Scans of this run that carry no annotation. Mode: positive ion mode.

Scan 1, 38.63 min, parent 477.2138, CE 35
288.935	3
431.166	100
459.339	2

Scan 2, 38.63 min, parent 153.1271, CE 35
80.985	2
92.927	15
95.020	4
107.040	9
108.971	4
134.979	100

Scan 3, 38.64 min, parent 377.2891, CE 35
123.908	37
135.046	11
153.198	31
167.804	33
186.973	24
189.134	55
193.203	6
198.210	24
208.114	12
215.188	23
219.994	63
225.100	10
250.231	14
261.097	7
267.002	15
268.154	24
275.069	15
276.278	13
286.895	37
288.947	29
292.226	9
293.248	10
300.363	15
314.728	15
324.174	32
341.325	48
342.386	45
346.991	7
350.383	20
359.151	100
360.288	29
372.049	39

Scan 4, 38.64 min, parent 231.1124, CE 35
130.101	4
144.064	3
158.010	41
184.990	2
187.109	12
188.078	22
214.025	100

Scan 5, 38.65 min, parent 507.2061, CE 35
309.253	14
327.095	8
345.175	5
402.149	3
422.319	4
435.074	4
453.113	8
470.449	5
471.346	19
489.003	100
489.677	2

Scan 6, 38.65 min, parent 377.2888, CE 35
153.078	17
166.151	5
170.831	4
187.215	7
188.837	5
207.137	5
215.042	15
220.182	4
224.822	5
226.987	5
237.167	3
241.265	4
250.068	20
253.316	3
257.252	5
282.756	100
283.943	6
288.148	3
294.159	9
307.179	2
309.703	13
313.004	3
315.306	7
317.227	4
318.091	7
323.721	13
341.346	5
342.270	11
344.985	3
347.058	4
359.201	40

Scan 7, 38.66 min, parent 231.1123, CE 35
129.961	2
144.070	3
158.036	46
185.126	2
187.036	11
188.015	25
214.044	100

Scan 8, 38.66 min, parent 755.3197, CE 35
231.018	100
416.173	7
471.302	6
489.109	5
536.429	6
577.397	3
578.828	3
593.185	9
605.608	5
607.123	4
638.805	6
728.696	6
736.896	13
738.365	4

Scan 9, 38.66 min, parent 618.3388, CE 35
214.131	13
215.026	22
231.147	22
232.221	80
336.159	20
338.089	10
353.903	10
410.285	5
421.109	6
430.180	90
434.989	7
438.326	16
441.430	10
456.229	8
462.267	9
474.284	16
484.473	24
486.536	36
491.232	14
508.282	6
515.014	7
522.409	25
556.273	4
558.073	13
562.122	5
564.602	31
582.256	57
599.054	8
600.265	100
601.396	45

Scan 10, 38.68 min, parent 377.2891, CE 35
105.884	8
124.006	5
153.087	7
176.973	6
210.194	7
214.799	7
225.078	18
225.803	7
240.183	6
243.105	7
250.072	19
253.074	5
257.082	24
260.129	9
268.209	26
271.217	8
274.962	11
279.114	6
283.321	37
286.156	12
287.273	8
287.970	7
299.125	12
300.890	11
309.352	19
316.296	9
317.295	7
318.218	6
324.117	22
331.371	12
341.206	11
342.198	22
356.013	11
359.177	100
360.240	21
367.994	40

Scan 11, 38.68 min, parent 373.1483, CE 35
170.128	2
179.087	31
193.129	8
211.013	100
355.126	7

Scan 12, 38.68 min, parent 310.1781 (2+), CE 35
135.032	5
152.984	33
170.767	3
198.027	13
206.814	5
215.888	7
292.153	13
301.044	65
413.212	17
429.070	2
430.102	6
431.173	100

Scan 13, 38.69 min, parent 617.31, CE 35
214.133	4
225.105	3
231.112	100
316.817	2
345.392	2
402.244	5
429.096	14
430.445	4
434.415	3
436.976	2
443.356	4
455.044	14
471.310	6
479.228	7
490.854	7
493.114	2
534.532	2
557.485	4
563.327	9
571.556	5
575.530	3
578.978	3
580.966	8
598.575	22
599.439	47
602.155	2

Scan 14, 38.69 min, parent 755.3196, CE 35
228.906	8
231.159	100
345.141	19
390.917	15
486.235	27
489.253	70
575.364	15
701.478	6
737.492	10

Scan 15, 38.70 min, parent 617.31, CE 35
195.874	4
214.016	6
231.101	100
233.965	4
409.215	8
411.306	4
416.388	4
419.366	5
420.220	7
429.292	13
431.372	5
437.227	19
439.322	9
455.225	18
472.849	7
475.368	8
479.116	5
496.288	7
526.766	4
527.456	3
530.249	9
543.397	5
544.389	4
556.677	4
562.470	11
563.472	20
569.457	4
573.348	3
580.225	4
581.280	16
581.942	5
582.778	3
595.043	6
598.421	82
599.358	61
600.483	11

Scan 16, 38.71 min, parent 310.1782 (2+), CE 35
135.074	3
153.034	34
170.826	6
197.980	15
206.823	5
215.937	7
283.056	2
292.014	14
301.085	60
395.166	2
413.170	20
430.504	8
431.301	100

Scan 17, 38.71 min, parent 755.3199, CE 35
231.092	100
471.177	6
488.960	16
506.799	7
593.904	6
701.136	7

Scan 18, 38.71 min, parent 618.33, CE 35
188.142	4
214.122	4
231.199	71
232.139	46
251.057	5
306.976	5
307.951	7
322.022	6
329.197	2
388.301	4
403.019	3
410.227	4
423.899	2
429.420	8
430.087	9
431.291	6
455.313	4
457.202	3
470.277	3
498.286	4
515.851	11
523.480	16
543.072	4
559.375	16
564.441	11
574.622	3
582.314	47
590.369	8
600.118	100
601.354	21

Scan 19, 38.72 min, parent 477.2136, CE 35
272.090	3
290.122	79
384.154	7
394.337	5
431.402	18
432.238	100
460.123	15

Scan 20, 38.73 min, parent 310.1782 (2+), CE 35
135.128	4
153.015	30
170.693	5
198.086	9
216.129	6
292.048	9
301.080	58
301.808	2
413.169	17
429.286	2
431.157	100

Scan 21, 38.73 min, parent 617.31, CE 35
178.061	6
195.976	5
214.054	8
231.056	100
243.867	5
264.182	4
267.290	4
363.113	3
366.324	9
390.191	5
396.174	5
409.410	6
410.898	7
418.310	3
422.654	4
429.255	13
437.066	6
449.060	5
455.189	19
479.522	5
493.260	4
496.599	5
497.284	5
530.285	4
532.135	10
539.473	4
545.500	8
562.358	4
563.475	10
569.411	4
580.410	15
581.429	23
598.416	68
599.273	89
605.483	17
607.853	4

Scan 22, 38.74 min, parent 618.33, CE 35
188.233	9
214.929	4
231.095	83
232.170	39
267.181	5
295.150	3
358.289	7
399.389	8
423.324	5
428.810	8
430.271	45
448.252	8
454.955	4
456.304	5
466.425	7
475.302	3
488.836	7
534.284	30
545.528	6
564.154	23
573.281	18
574.313	6
582.349	48
583.817	6
588.168	9
599.333	31
600.275	100

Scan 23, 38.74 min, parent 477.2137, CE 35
272.174	4
290.093	100
298.230	3
384.095	3
394.258	5
415.304	2
431.424	16
432.306	98
441.233	3
460.254	10
469.346	3

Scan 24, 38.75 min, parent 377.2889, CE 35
124.014	12
127.071	10
153.183	16
181.073	9
196.153	9
198.179	4
217.149	5
226.167	9
231.954	13
234.072	29
250.212	12
252.126	4
265.752	5
268.081	28
270.109	5
274.154	4
275.096	50
280.249	9
284.098	100
288.208	15
291.118	5
298.030	5
300.095	6
315.111	4
316.228	5
324.775	20
332.092	9
333.173	7
334.302	6
335.003	7
342.373	11
348.194	5
351.415	7
358.124	6
360.180	87
361.299	22

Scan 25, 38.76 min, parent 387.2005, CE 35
134.948	3
153.074	8
164.162	6
195.202	3
207.131	22
217.160	2
224.966	15
243.203	3
249.179	4
254.166	6
271.191	3
279.234	3
281.271	2
283.161	5
293.122	15
297.097	10
313.297	5
318.344	3
325.308	3
330.283	4
331.710	3
340.245	5
341.064	2
346.748	5
351.128	10
352.345	6
357.254	2
362.852	3
369.093	100
370.174	3
373.136	2
377.735	6

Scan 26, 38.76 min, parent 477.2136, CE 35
290.120	47
316.217	3
384.212	11
394.278	2
432.221	100
460.329	12

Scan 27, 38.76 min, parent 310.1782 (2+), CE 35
135.064	4
152.967	36
154.096	3
170.897	5
198.012	11
198.627	3
206.803	4
216.023	9
292.069	8
292.778	2
301.213	65
395.236	2
413.142	17
414.209	4
431.211	100
432.237	18

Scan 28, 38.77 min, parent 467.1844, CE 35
243.004	5
261.122	23
279.025	100
431.282	73
448.969	3

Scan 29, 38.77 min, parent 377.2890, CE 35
123.898	10
128.031	3
133.046	3
152.967	6
153.930	4
167.002	10
185.183	5
197.171	3
200.256	8
207.262	3
216.819	6
234.099	20
244.050	4
250.148	6
268.197	22
275.153	100
276.085	8
289.017	2
300.083	9
317.021	20
320.307	18
330.331	5
333.106	3
336.273	11
342.264	17
343.110	20
360.159	33
361.019	10

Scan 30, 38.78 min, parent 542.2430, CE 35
334.354	2
390.429	3
426.970	3
452.887	6
471.240	10
489.096	78
506.339	11
507.065	100
523.513	2
524.320	6
532.933	3

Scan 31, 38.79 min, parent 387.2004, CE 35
115.942	5
149.054	4
153.105	7
156.900	2
162.990	4
171.194	5
175.889	2
181.804	4
202.198	5
207.111	100
208.944	6
213.797	4
217.170	7
217.976	3
225.011	55
244.308	4
249.228	3
286.285	4
293.172	30
297.162	20
327.378	8
337.135	7
339.218	8
341.724	7
343.242	22
351.356	38
352.327	3
369.232	94
370.019	10
373.157	8
378.303	18

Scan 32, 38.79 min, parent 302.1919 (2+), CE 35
190.150	16
199.059	21
199.690	2
208.135	100
284.144	4
285.218	2
293.187	7

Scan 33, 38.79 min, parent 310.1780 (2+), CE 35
135.154	4
153.028	37
154.120	3
170.847	6
198.049	12
198.654	2
206.772	4
215.987	8
292.237	14
301.186	69
413.178	18
414.257	4
431.186	100
432.276	20

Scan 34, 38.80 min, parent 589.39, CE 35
401.041	3
523.302	4
523.950	2
535.157	6
537.469	3
543.305	7
549.093	5
549.763	5
555.202	8
559.259	12
561.313	3
565.279	13
571.250	41
577.318	100

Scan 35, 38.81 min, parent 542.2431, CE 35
241.954	3
292.871	3
331.249	4
344.971	3
362.404	7
363.321	4
380.170	10
387.054	5
387.766	5
425.288	4
427.222	3
452.695	7
453.317	11
456.293	3
457.236	2
458.495	2
471.147	14
488.567	21
489.200	86
505.208	3
507.246	100
513.592	3
524.416	39
525.496	4

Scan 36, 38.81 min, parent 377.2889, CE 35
154.045	6
174.022	4
187.113	4
198.158	7
203.225	4
206.067	7
209.152	8
220.276	3
222.979	3
234.259	14
246.278	6
250.083	7
250.998	8
252.197	5
253.952	5
268.152	13
275.196	61
275.938	6
278.082	6
279.248	3
284.346	93
286.993	8
288.173	29
289.153	11
290.182	17
292.330	3
295.029	6
300.128	9
307.325	4
333.415	5
342.213	15
343.095	10
348.192	14
358.355	5
360.259	100
361.261	38

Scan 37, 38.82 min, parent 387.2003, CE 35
125.054	2
134.870	5
153.120	10
165.210	3
198.997	13
207.065	28
216.902	2
224.831	32
243.079	12
269.181	2
291.105	5
292.925	21
297.293	34
310.326	3
311.988	3
318.045	3
321.842	13
325.276	6
327.280	9
330.410	3
333.118	2
351.159	28
352.171	12
357.329	13
359.199	5
362.740	3
369.322	100
370.115	4
377.714	4

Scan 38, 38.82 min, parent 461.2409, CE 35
273.138	100
415.324	35
443.052	3

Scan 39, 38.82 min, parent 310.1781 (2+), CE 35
135.048	3
153.006	42
154.089	3
170.760	6
198.167	14
206.949	5
215.983	7
292.094	10
292.759	4
301.098	58
301.719	9
395.290	3
413.216	19
414.225	4
431.182	100
432.237	21

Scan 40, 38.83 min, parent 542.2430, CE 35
425.833	4
453.325	12
471.169	11
472.392	2
489.101	100
506.538	51
507.226	68
524.202	11

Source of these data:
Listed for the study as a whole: food metagenome, blank sample
Acquired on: LTQ-FT (Thermo Fisher Scientific)
This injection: organism: food metagenome; food: Honey
Title: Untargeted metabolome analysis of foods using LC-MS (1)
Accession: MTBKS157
